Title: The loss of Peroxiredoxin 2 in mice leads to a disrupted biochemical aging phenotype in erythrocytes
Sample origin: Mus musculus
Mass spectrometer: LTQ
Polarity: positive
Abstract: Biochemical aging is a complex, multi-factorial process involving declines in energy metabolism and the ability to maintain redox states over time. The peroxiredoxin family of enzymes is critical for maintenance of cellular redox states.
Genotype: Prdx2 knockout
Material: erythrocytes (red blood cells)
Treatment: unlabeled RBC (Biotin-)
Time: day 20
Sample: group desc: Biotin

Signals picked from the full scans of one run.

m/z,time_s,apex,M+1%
263.9,304,3.3e5,17
269.2,304,3.1e5,18
215.1,304,2.6e5,-
398.3,304,1.1e5,-
302.3,305,8.6e5,23
237.2,305,9.8e4,22
424.4,305,3.0e5,32
448.3,305,1.4e5,30
254.1,305,1.4e5,-
286.0,305,1.3e5,27
291.2,305,1.2e5,-
431.9,306,3.4e6,22
437.2,306,6.6e5,26
474.0,306,2.5e5,26
446.1,306,1.2e5,48
814.5,306,9.2e4,-
400.4,307,1.7e6,27
217.1,307,1.0e5,-
239.2,307,9.8e4,-
814.0,307,9.4e4,-
426.4,307,1.1e6,26
416.9,307,4.0e5,-
330.1,307,1.1e5,-
422.2,307,1.0e5,-
417.0,307,4.2e5,-
419.0,307,3.2e5,28
415.9,307,2.7e5,-
423.2,307,8.9e4,-
440.3,307,7.8e4,-
435.2,307,7.6e4,-
399.3,307,7.4e4,-
441.3,308,1.2e5,33
510.7,308,2.5e5,-
684.6,308,1.2e5,50
262.0,309,3.4e6,14
245.1,309,1.2e6,-
267.2,309,7.7e5,14
367.3,309,1.2e5,-
216.1,309,8.3e4,-
306.1,309,7.9e4,-
362.1,309,1.6e5,-
261.3,309,1.2e5,-
387.2,309,8.0e4,-
748.3,309,7.1e4,53
428.4,309,4.0e5,30
246.0,310,7.5e6,15
277.9,310,4.5e6,18
229.2,310,2.3e6,15
283.2,310,1.7e6,15
277.2,310,1.4e6,-
228.4,310,6.1e5,-
260.1,310,1.3e5,-
251.2,310,4.6e5,13
542.2,310,1.5e5,26
762.3,310,5.7e5,45
794.2,310,1.3e5,54
354.2,311,1.5e7,20
359.3,311,4.7e6,18
336.9,311,5.5e5,26
472.3,311,8.4e4,-
384.2,311,2.4e5,-
732.3,311,2.3e5,27
389.3,311,2.0e5,39
368.3,311,7.1e4,-
477.4,311,7.0e4,-
345.5,312,3.0e5,-
776.2,312,7.0e4,-
324.3,312,2.8e7,21
323.6,312,3.8e6,-
346.3,312,3.1e6,23
647.0,312,2.7e6,36
669.2,312,1.4e6,53
646.0,312,6.7e5,-
668.5,312,6.0e5,-
322.5,312,4.2e5,-
377.3,312,3.1e5,24
377.9,312,2.1e5,20
376.3,312,2.1e5,-
992.7,312,1.1e5,-
375.3,312,9.5e4,-
836.6,312,8.6e4,-
777.7,312,2.2e5,-
383.0,312,1.8e5,-
321.4,312,9.7e4,-
382.2,312,8.9e4,-
746.3,313,1.2e6,47
768.5,313,9.8e4,-
779.2,313,7.3e4,36
320.2,313,1.1e5,-
276.2,313,8.9e4,-
297.2,314,2.1e5,29
291.8,314,2.0e5,-
367.3,314,1.5e5,-
760.3,314,1.3e5,-
199.0,314,1.2e5,-
259.4,314,1.1e5,-
358.1,314,8.6e4,-
260.1,315,4.6e5,21
243.1,315,2.4e5,-
258.2,315,1.1e5,-
